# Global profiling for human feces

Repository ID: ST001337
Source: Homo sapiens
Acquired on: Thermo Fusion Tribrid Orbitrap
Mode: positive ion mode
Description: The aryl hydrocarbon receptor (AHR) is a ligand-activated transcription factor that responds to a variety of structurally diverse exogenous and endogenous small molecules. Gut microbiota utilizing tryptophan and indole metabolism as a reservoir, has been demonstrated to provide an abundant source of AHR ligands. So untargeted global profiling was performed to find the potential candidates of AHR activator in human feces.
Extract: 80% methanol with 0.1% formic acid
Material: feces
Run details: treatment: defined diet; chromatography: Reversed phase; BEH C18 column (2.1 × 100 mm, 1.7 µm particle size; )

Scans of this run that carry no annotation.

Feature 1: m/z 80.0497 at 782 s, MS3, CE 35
53.039|18, 80.050|100

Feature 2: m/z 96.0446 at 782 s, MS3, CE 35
50.712|7, 58.097|7, 68.050|11, 78.035|20, 96.045|100

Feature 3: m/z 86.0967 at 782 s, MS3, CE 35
52.250|100, 82.934|97

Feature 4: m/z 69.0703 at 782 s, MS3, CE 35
50.366|92, 55.845|82, 55.888|80, 56.458|79, 56.967|80, 59.792|77, 60.588|99, 60.662|84, 63.444|78, 63.752|76, 65.679|73, 66.748|75, 67.567|100

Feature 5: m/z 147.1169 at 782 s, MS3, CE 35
63.302|36, 91.055|99, 105.071|100, 119.086|61, 147.115|45

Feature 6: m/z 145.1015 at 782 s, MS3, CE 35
60.434|80, 79.693|100, 123.093|96

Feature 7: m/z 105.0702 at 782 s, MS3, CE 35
55.272|87, 56.872|84, 61.733|83, 70.724|84, 71.192|83, 76.829|89, 77.039|100, 78.335|83, 79.583|82, 83.858|86, 91.240|89, 99.281|87, 102.215|84, 105.070|87

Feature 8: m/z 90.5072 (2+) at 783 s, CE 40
57.935|100, 60.276|12, 70.065|13, 70.098|13, 72.081|52, 76.432|12, 78.900|12, 97.010|20, 115.964|49, 116.972|44, 133.975|22, 140.855|13, 171.126|13, 178.279|41

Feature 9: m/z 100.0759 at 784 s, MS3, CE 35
56.050|39, 60.000|25, 60.920|23, 100.076|100

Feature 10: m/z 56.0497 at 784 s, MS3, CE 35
50.956|100, 53.014|96, 56.050|96

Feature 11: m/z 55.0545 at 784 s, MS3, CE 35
50.320|100, 52.754|78, 52.931|92, 53.182|76

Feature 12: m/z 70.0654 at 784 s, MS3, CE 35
60.153|8, 70.065|100

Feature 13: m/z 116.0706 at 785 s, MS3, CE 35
54.543|87, 69.921|100

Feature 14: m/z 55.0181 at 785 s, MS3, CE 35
53.009|100

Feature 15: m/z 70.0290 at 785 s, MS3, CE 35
51.036|85, 51.203|87, 52.878|83, 54.074|97, 56.966|100, 58.847|83

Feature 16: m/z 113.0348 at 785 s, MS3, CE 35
52.307|82, 73.995|98, 95.490|100

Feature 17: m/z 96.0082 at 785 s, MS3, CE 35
51.431|100, 75.190|95

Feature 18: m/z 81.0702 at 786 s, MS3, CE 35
53.039|47, 65.039|62, 77.040|46, 79.055|100, 81.070|77

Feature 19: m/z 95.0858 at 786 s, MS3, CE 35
55.055|81, 67.055|100, 83.401|27, 87.772|29, 95.086|48

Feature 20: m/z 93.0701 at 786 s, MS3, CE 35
51.024|39, 65.308|22, 77.039|100, 89.821|23, 91.054|72

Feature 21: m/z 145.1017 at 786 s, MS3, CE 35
65.133|100, 75.423|87, 128.394|96

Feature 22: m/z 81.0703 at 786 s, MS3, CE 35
74.185|100

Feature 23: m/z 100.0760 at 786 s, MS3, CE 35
56.050|42, 89.882|22, 100.076|100

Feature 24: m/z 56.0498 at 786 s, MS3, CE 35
56.051|100

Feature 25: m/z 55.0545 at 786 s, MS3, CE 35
50.812|80, 51.984|91, 52.396|81, 53.308|80, 53.446|100

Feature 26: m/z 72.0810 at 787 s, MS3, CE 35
51.897|19, 55.055|35, 57.052|19, 57.058|51, 63.341|24, 64.187|22, 67.635|21, 72.081|100

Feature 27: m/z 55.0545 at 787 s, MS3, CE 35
51.006|100, 51.799|83, 52.340|92

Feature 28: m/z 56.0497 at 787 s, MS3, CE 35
55.195|72, 55.777|70, 56.050|100

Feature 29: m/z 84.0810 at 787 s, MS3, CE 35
55.055|8, 56.050|52, 67.054|4, 74.398|4, 82.066|5, 84.081|100

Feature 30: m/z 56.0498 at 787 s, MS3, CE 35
50.275|81, 50.353|85, 50.837|81, 51.066|91, 53.200|100, 53.542|88
